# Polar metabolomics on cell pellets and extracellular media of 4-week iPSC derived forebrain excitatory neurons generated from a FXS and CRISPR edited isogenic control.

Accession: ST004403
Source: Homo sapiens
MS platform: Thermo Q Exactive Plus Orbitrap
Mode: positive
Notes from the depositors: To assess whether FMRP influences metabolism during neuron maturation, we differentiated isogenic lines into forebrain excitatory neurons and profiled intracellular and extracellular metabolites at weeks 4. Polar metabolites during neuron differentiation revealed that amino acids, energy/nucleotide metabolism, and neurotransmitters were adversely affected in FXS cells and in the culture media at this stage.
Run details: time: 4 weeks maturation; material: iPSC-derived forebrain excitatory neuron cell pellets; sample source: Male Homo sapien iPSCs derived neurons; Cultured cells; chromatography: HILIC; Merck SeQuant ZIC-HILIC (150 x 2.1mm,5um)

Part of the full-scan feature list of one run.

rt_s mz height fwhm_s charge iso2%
430 166.053 1.9e6 6 1 5
430 130.159 1.8e6 9 - -
431 259.093 2.0e6 10 1 -
433 247.058 9.3e5 12 1 -
434 168.077 2.6e6 9 1 2
438 114.055 9.9e5 17 1 -
440 713.067 1.2e6 10 1 84
440 711.070 9.6e5 9 1 -
443 88.076 4.0e6 9 - -
444 212.095 2.7e7 34 1 4
446 205.068 2.7e6 9 1 -
446 111.092 1.6e6 9 - -
447 74.061 5.1e6 9 - -
449 234.077 3.0e6 13 1 4
449 250.051 1.0e6 13 - -
450 74.097 6.6e6 20 - -
450 171.149 3.5e6 66 - -
450 164.029 1.8e6 19 1 -
450 104.071 1.5e6 52 - -
450 229.118 9.8e5 17 1 -
451 88.076 4.6e6 34 - -
451 336.087 1.2e6 14 - -
453 102.055 2.7e7 6 - -
453 74.061 2.5e7 6 - -
453 90.055 1.4e6 6 - -
454 132.066 1.8e7 6 - -
456 104.107 7.1e6 4 - -
456 90.055 5.9e6 4 - -
456 133.074 4.1e6 6 - -
456 161.092 1.5e6 10 - -
456 97.076 1.0e6 20 - -
457 120.066 2.2e8 10 1 1
457 102.055 4.3e7 7 1 -
457 74.061 4.2e7 7 1 -
457 121.069 1.0e7 10 1 -
457 146.118 9.6e6 24 1 -
457 258.121 1.7e6 14 - -
457 146.081 1.3e6 20 - -
457 385.154 1.0e6 11 - -
457 125.071 9.9e5 14 - -
460 258.110 3.5e8 27 1 1
460 132.066 2.7e7 10 1 -
460 114.066 6.3e6 10 - -
460 86.061 3.1e6 18 - -
460 259.107 1.5e6 28 - -
461 280.092 2.0e7 30 1 -
461 343.164 2.0e6 14 - -
463 296.066 4.2e6 30 1 8
464 132.087 3.9e6 18 - -
466 114.066 1.3e7 7 - -
466 132.125 2.0e6 9 - -
466 132.027 1.9e6 10 - -
466 154.059 1.3e6 16 - -
467 133.080 8.2e7 10 1 -
467 389.179 1.1e7 20 - -
467 263.146 8.7e6 14 1 -
467 537.195 6.7e6 17 - -
467 258.096 2.7e6 27 - -
467 115.123 1.3e6 42 - -
468 132.077 1.8e9 18 1 -
468 133.074 2.1e7 18 1 -
468 86.097 2.2e6 17 - -
468 72.056 9.3e5 16 - -
470 133.080 7.9e7 17 1 -
470 90.055 3.5e7 17 1 -
470 258.099 2.9e6 23 - -
470 794.297 1.1e6 9 - -
470 87.079 9.4e5 13 - -
471 147.076 2.2e7 4 - -
471 104.107 1.5e7 17 1 -
471 132.082 1.0e7 21 - -
471 132.061 3.4e6 13 - -
471 284.106 2.9e6 17 - -
471 362.084 2.8e6 26 1 -
471 132.063 2.6e6 7 - -
471 390.183 1.7e6 17 1 -
471 538.198 1.3e6 16 1 -
471 668.264 1.0e6 13 - -
471 353.185 9.0e5 23 - -
473 114.066 1.9e7 24 1 -
473 515.213 1.0e7 16 1 5
473 132.084 6.0e6 13 - -
473 132.092 3.4e6 14 - -
473 132.059 1.4e6 14 - -
473 258.128 9.4e5 9 - -
474 132.082 9.9e6 10 - -
474 131.053 2.8e6 6 - -
476 110.072 4.8e6 7 - -
476 132.102 2.2e6 10 - -
477 106.087 5.3e6 14 - -
477 129.066 4.3e6 16 - -
477 86.097 2.7e6 10 - -
477 144.982 1.4e6 26 - -
478 84.045 1.8e7 9 - -
478 104.107 1.7e7 19 - -
478 126.022 2.0e6 7 - -
481 146.092 5.5e6 7 1 -
481 149.080 8.8e5 19 - -
483 88.076 5.1e6 34 - -
483 133.061 2.3e6 10 1 -
483 111.092 1.8e6 44 - -
483 83.061 1.4e6 27 - -
484 110.027 4.3e6 19 - -
484 169.058 4.2e6 10 1 -
484 113.108 3.9e6 17 - -
484 86.097 2.6e6 7 - -
484 178.059 9.9e5 16 - -
484 95.061 9.2e5 38 - -
486 74.097 7.7e6 21 - -
487 147.076 1.2e8 20 1 -
487 130.050 1.1e8 20 1 -
487 156.077 5.5e7 13 1 1
487 84.045 2.4e7 16 1 -
487 110.072 1.4e7 19 1 -
487 171.076 9.1e6 21 1 -
487 146.093 8.1e6 10 1 4
487 104.071 8.0e6 6 - -
487 148.080 6.9e6 11 - -
487 365.105 4.8e6 11 1 4
487 664.116 3.6e6 30 1 -
487 123.056 3.2e6 26 1 -
487 101.071 2.3e6 21 - -
487 229.118 1.3e6 16 1 -
487 234.077 1.2e6 16 1 -
487 148.073 1.1e6 20 - -
488 162.097 2.0e6 30 - -
490 146.118 5.4e6 9 - -
490 130.159 2.7e6 26 - -
490 332.562 9.5e5 19 - -
490 149.064 8.9e5 7 - -
491 131.118 1.6e6 7 - -
491 74.061 1.3e6 20 - -
493 131.053 4.6e6 10 - -
493 86.097 2.8e6 7 - -
493 548.172 8.9e5 13 1 -
494 104.071 3.7e7 7 - -
494 184.064 1.1e6 9 - -
496 133.061 2.6e6 9 - -
497 132.102 2.3e6 21 - -
497 178.123 1.4e6 14 1 -
498 87.045 1.6e7 9 - -
498 131.118 3.2e6 11 1 -
498 222.029 1.5e6 27 - -
500 118.061 8.0e6 4 - -
500 206.055 5.8e6 40 - -
500 162.076 3.5e6 7 - -
501 148.061 5.6e7 10 1 -
501 86.097 3.0e6 9 1 -
503 84.045 1.2e7 11 - -
503 118.087 2.1e6 45 - -
503 159.149 1.6e6 10 - -
504 104.071 7.6e7 11 1 -
504 86.061 2.1e7 16 1 -
504 87.045 2.1e7 10 1 -
504 74.097 8.1e6 13 - -
504 308.091 5.6e6 21 1 5
504 171.149 3.2e6 21 - -
504 128.071 3.2e6 16 1 -
504 102.128 1.1e6 10 - -
505 104.107 1.4e7 6 - -
505 102.055 4.3e6 11 - -
507 72.081 2.4e6 35 - -
507 389.121 2.0e6 33 1 -
507 395.161 1.9e6 35 - -
508 184.099 9.0e5 14 - -
510 86.061 1.1e7 7 1 -
510 104.107 7.6e6 17 - -
510 110.072 6.4e6 10 1 -
510 76.040 2.8e6 16 - -
510 184.060 1.2e6 21 - -
511 118.061 1.1e8 16 1 -
511 74.097 8.3e6 17 - -
511 83.061 2.1e6 20 - -
511 329.149 1.2e6 16 - -
511 101.035 1.1e6 16 - -
513 106.050 9.9e6 18 1 -
513 262.051 9.8e6 35 - -
513 301.127 8.1e6 14 1 -
513 184.091 1.6e6 23 - -
513 119.058 1.5e6 13 - -
513 74.061 1.2e6 46 - -
513 421.111 8.8e5 18 - -
514 148.061 7.1e7 16 1 1
514 116.071 5.5e6 43 - -
514 86.097 4.6e6 40 - -
514 125.000 3.6e6 25 - -
514 88.040 1.6e6 20 - -
514 98.985 1.5e6 20 - -
515 184.073 9.2e8 24 1 1
515 216.063 6.7e6 20 1 -
515 166.026 1.4e6 24 - -
515 399.129 1.1e6 17 - -
518 367.139 1.1e8 21 1 2
518 184.065 7.0e6 20 - -
518 184.066 6.0e6 25 - -
518 427.106 3.7e6 28 1 -
518 185.071 3.2e6 24 - -
518 550.206 2.7e6 14 1 -
518 184.084 2.3e6 24 - -
518 184.057 2.1e6 16 - -
518 184.155 1.1e6 21 - -
520 162.076 1.9e7 14 1 -
520 134.045 3.1e6 20 - -
520 184.062 2.6e6 20 - -
520 184.094 1.1e6 18 - -
520 140.011 9.6e5 24 - -
521 144.066 6.3e6 23 1 -
521 184.101 1.1e6 14 - -
522 111.092 2.2e6 33 - -
522 98.060 1.5e6 20 - -
524 88.076 4.7e6 13 - -
525 74.097 7.9e6 11 - -
525 116.071 4.6e6 21 - -
527 399.144 1.8e6 28 1 -
527 395.109 1.6e6 23 1 -
528 104.107 8.6e6 6 - -
532 111.092 2.1e6 43 - -
532 132.102 1.8e6 190 1 -
534 74.097 7.9e6 14 - -
537 104.107 4.4e6 14 - -
538 114.067 1.3e7 23 1 -
538 489.115 2.0e6 17 1 -
538 423.079 1.8e6 12 1 -
540 212.043 3.1e7 16 1 1
540 212.095 1.4e7 189 - -
540 72.081 2.4e6 38 - -
540 118.087 1.6e6 22 - -
540 234.025 9.7e5 17 - -
547 156.077 2.8e7 29 1 1
547 110.072 7.0e6 22 - -
548 88.076 5.1e6 24 - -
553 164.008 9.9e5 19 - -
553 277.139 9.5e5 17 1 -
556 283.045 1.3e6 14 1 -
557 142.027 8.5e6 17 1 1
563 74.097 8.1e6 6 - -
563 132.077 8.9e5 13 - -
566 74.097 8.3e6 6 - -
567 104.107 5.9e6 9 - -
567 120.066 9.2e5 45 1 -
567 144.982 8.8e5 10 1 -
569 88.076 4.9e6 14 - -
571 111.092 1.9e6 7 - -
573 116.071 3.7e6 36 - -
574 223.075 4.4e6 16 1 4
574 114.092 1.8e6 19 - -
577 104.107 5.0e7 4 1 -
579 116.071 3.6e6 6 - -
579 171.149 3.6e6 58 - -
580 74.097 8.4e6 16 - -
580 88.076 5.5e6 26 - -
580 131.118 4.6e6 16 1 -
580 114.092 2.5e6 17 1 -
580 111.092 2.1e6 13 - -
580 130.159 1.5e6 62 - -
581 104.107 5.8e7 10 1 -
586 72.081 1.9e6 7 - -
586 90.092 1.4e6 78 - -
589 156.077 5.7e6 9 - -
589 198.028 3.5e6 17 1 -
590 508.003 3.7e6 19 1 3
592 74.097 7.5e6 9 - -
592 222.116 4.6e6 416 - -
592 111.092 1.9e6 7 - -
592 100.113 9.4e5 15 - -
594 116.071 3.4e6 14 - -
594 122.072 1.5e6 36 - -
599 74.097 7.5e6 4 - -
599 265.112 4.4e6 32 1 4
599 116.071 3.8e6 33 - -
603 136.062 2.3e6 70 1 -
605 156.077 6.0e6 10 - -
608 111.092 2.2e6 39 - -
608 115.123 1.5e6 248 - -
608 87.092 1.1e6 29 - -
609 74.097 8.5e6 29 - -
610 305.098 8.8e6 17 1 2
610 350.156 7.0e6 19 1 2
610 148.060 3.3e6 17 1 -
612 327.080 2.1e6 13 1 -
612 267.174 9.4e5 145 - -
616 156.077 6.7e6 12 - -
616 88.076 5.4e6 10 - -
618 171.149 3.6e6 49 - -
629 156.077 8.0e6 16 - -
629 90.092 1.0e6 7 - -
631 74.097 8.9e6 38 - -
631 88.076 5.7e6 25 - -
631 104.107 2.3e6 9 - -
631 72.081 2.2e6 45 - -
631 110.072 2.1e6 28 - -
631 100.113 9.9e5 17 - -
631 87.092 9.6e5 13 - -
634 203.150 3.9e6 17 1 -
635 90.092 9.1e5 6 - -
641 156.077 8.0e6 10 - -
641 171.149 3.6e6 7 - -
641 110.072 2.2e6 31 - -
641 104.107 2.1e6 54 - -
642 613.160 8.6e6 15 1 10
642 635.142 1.3e6 19 1 10
642 307.083 8.9e5 17 2 -
647 88.076 5.3e6 9 - -
656 100.113 1.0e6 35 - -
661 116.071 2.9e6 6 - -
663 156.077 6.8e6 20 - -
663 171.149 3.7e6 48 - -
663 130.159 1.5e6 39 - -
669 72.081 2.1e6 38 - -
669 110.072 1.8e6 93 - -
674 189.160 2.0e6 16 1 -
676 88.076 5.9e6 22 - -
677 116.071 3.4e6 16 - -
677 123.056 2.2e6 92 - -
682 118.087 1.0e6 6 - -
685 111.092 2.1e6 58 - -
688 116.071 5.1e6 12 - -
689 87.092 1.0e6 16 - -
692 133.097 2.6e6 20 1 -
692 130.159 1.5e6 10 - -
702 104.107 1.2e6 12 - -
705 137.071 1.7e6 6 - -
706 74.097 8.3e6 6 - -
706 111.092 2.1e6 29 - -
706 100.113 1.0e6 25 - -
706 118.087 9.8e5 19 - -
708 104.107 9.8e5 7 - -
715 137.071 5.8e7 6 - -
717 118.087 9.4e5 13 - -
718 100.112 1.2e6 23 - -
720 123.056 2.3e6 35 - -
720 114.092 1.2e6 12 - -
722 72.081 2.7e6 54 - -
722 87.092 1.2e6 26 - -
724 74.097 9.7e6 29 - -
725 111.092 2.1e6 27 - -
727 113.108 4.5e6 210 - -
727 137.066 1.4e6 14 - -
728 123.056 2.3e6 13 - -
728 138.068 1.6e6 14 1 -
728 137.065 1.3e6 13 - -
731 137.071 2.2e8 22 1 -
731 138.074 1.7e7 22 1 -
731 156.077 3.9e6 13 - -
731 90.092 1.1e6 109 - -
731 94.066 9.4e5 20 1 -
733 130.159 1.7e6 30 - -
733 104.107 1.1e6 25 1 -
738 171.149 4.0e6 49 - -
740 88.076 6.2e6 17 - -
744 130.159 1.6e6 33 - -
746 246.181 5.7e6 19 1 -
746 123.056 2.4e6 13 - -
747 130.086 9.4e6 9 - -
747 322.077 6.0e6 13 1 3
747 344.059 3.7e6 14 1 3
747 367.135 1.3e6 13 1 -
747 100.113 1.1e6 26 - -
748 88.076 6.4e6 12 - -
748 116.071 3.2e6 20 - -
748 87.092 1.2e6 35 - -
748 118.087 9.4e5 20 - -
751 147.113 1.7e7 17 1 -
751 130.086 1.0e7 12 1 -
751 84.081 4.0e6 19 1 -
751 156.077 3.6e6 25 - -
751 153.133 1.2e6 17 - -
757 74.097 8.5e6 10 - -
761 116.071 2.7e6 9 - -
766 74.097 8.9e6 19 - -
766 181.139 1.2e6 6 - -
773 88.076 6.1e6 13 - -
775 130.159 1.6e6 6 - -
776 111.092 2.0e6 23 - -
776 118.087 8.9e5 15 - -
779 175.119 5.2e7 26 1 -
782 181.139 5.7e6 23 - -
782 87.092 1.2e6 25 - -
782 197.101 1.1e6 20 - -
783 116.071 3.0e6 23 - -
785 118.087 9.0e5 6 - -
789 123.056 2.7e6 42 - -
792 88.076 6.0e6 13 - -
793 100.113 1.1e6 32 - -
795 123.056 2.7e6 20 - -
795 111.092 2.1e6 13 - -
801 114.092 1.3e6 72 - -
802 74.097 9.9e6 38 - -
802 88.076 6.2e6 43 - -
802 111.092 2.1e6 36 - -
802 130.159 1.6e6 17 - -
802 87.092 1.1e6 25 - -
804 100.113 1.2e6 32 - -
818 171.149 4.0e6 16 - -
825 130.159 1.5e6 17 - -
825 164.067 1.0e6 392 - -
827 87.092 1.1e6 118 - -
830 114.092 1.3e6 20 - -
834 116.071 2.5e6 9 - -
835 114.092 1.2e6 7 - -
